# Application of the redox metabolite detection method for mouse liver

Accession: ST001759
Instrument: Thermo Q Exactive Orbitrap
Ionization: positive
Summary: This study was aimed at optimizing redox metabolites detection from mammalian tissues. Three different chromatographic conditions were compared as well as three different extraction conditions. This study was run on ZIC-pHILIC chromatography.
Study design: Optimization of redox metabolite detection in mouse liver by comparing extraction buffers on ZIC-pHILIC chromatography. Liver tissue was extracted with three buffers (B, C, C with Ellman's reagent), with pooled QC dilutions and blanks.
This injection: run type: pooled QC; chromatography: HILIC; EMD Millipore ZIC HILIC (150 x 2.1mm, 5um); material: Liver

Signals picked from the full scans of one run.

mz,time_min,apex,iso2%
235.154,11.07,3.0e4,-
334.124,11.07,2.9e4,-
312.167,11.07,2.8e4,-
166.107,11.07,2.6e4,-
177.112,11.07,2.3e4,-
177.958,11.07,2.3e4,-
276.119,11.11,6.3e4,-
305.145,11.11,4.4e4,-
102.091,11.11,4.0e4,-
405.299,11.11,3.7e4,-
616.051,11.11,3.6e4,-
226.097,11.11,3.2e4,-
538.084,11.11,3.0e4,-
408.029,11.14,1.4e5,-
506.007,11.14,7.8e4,-
442.042,11.14,6.4e4,-
104.103,11.14,5.3e4,-
438.379,11.14,4.2e4,-
437.345,11.14,3.1e4,-
372.066,11.14,3.0e4,-
251.047,11.14,3.0e4,-
97.029,11.14,2.9e4,-
499.989,11.14,2.8e4,-
244.191,11.14,2.7e4,-
185.154,11.14,2.2e4,-
727.123,11.18,1.1e5,-
443.039,11.18,4.8e4,-
749.104,11.18,4.5e4,-
402.021,11.18,4.3e4,-
347.167,11.18,3.9e4,-
358.980,11.18,3.2e4,-
180.045,11.18,3.1e4,-
157.086,11.18,2.9e4,-
340.268,11.18,2.5e4,-
195.138,11.18,2.4e4,-
372.545,11.22,1.4e5,-
646.077,11.22,1.2e5,-
766.064,11.22,9.2e4,-
624.094,11.22,7.8e4,-
668.059,11.22,3.9e4,-
375.114,11.22,3.4e4,-
415.211,11.22,3.0e4,-
760.219,11.22,2.8e4,-
221.111,11.25,2.0e5,-
98.984,11.25,1.6e5,-
505.070,11.25,1.4e5,-
240.096,11.25,4.5e4,-
322.295,11.25,3.9e4,-
104.112,11.25,3.8e4,-
116.053,11.25,3.4e4,-
304.300,11.25,3.2e4,-
247.227,11.25,3.1e4,-
122.096,11.25,2.7e4,-
251.070,11.25,2.6e4,-
227.116,11.25,2.6e4,-
417.040,11.25,2.6e4,-
193.159,11.25,2.5e4,-
132.077,11.29,1.3e5,-
543.049,11.29,1.1e5,-
104.111,11.29,1.0e5,-
333.058,11.29,9.2e4,-
521.067,11.29,9.0e4,-
402.978,11.29,8.2e4,-
360.996,11.29,7.9e4,-
565.031,11.29,7.7e4,-
298.993,11.29,7.6e4,-
306.094,11.29,5.8e4,-
373.049,11.29,5.0e4,-
532.385,11.29,5.0e4,-
205.155,11.29,4.7e4,-
265.180,11.29,4.3e4,-
158.118,11.29,4.0e4,-
260.053,11.29,4.0e4,-
140.995,11.29,3.9e4,-
319.161,11.29,3.8e4,-
327.078,11.29,3.8e4,-
187.133,11.29,3.7e4,-
224.084,11.29,3.6e4,-
177.091,11.29,3.4e4,-
138.091,11.29,3.3e4,-
351.068,11.29,3.2e4,-
326.982,11.29,3.2e4,-
104.135,11.29,3.2e4,-
169.134,11.29,2.9e4,-
526.431,11.29,2.8e4,-
82.014,11.29,2.2e4,-
449.077,11.32,8.1e4,-
205.118,11.32,6.2e4,-
483.015,11.32,6.1e4,-
340.010,11.32,6.1e4,-
277.103,11.32,5.8e4,-
431.102,11.32,4.7e4,-
612.182,11.32,4.5e4,-
424.960,11.32,4.3e4,-
217.107,11.32,4.1e4,-
187.000,11.32,3.9e4,-
107.070,11.32,3.8e4,-
485.010,11.32,3.3e4,-
291.082,11.32,3.2e4,-
220.133,11.32,2.4e4,-
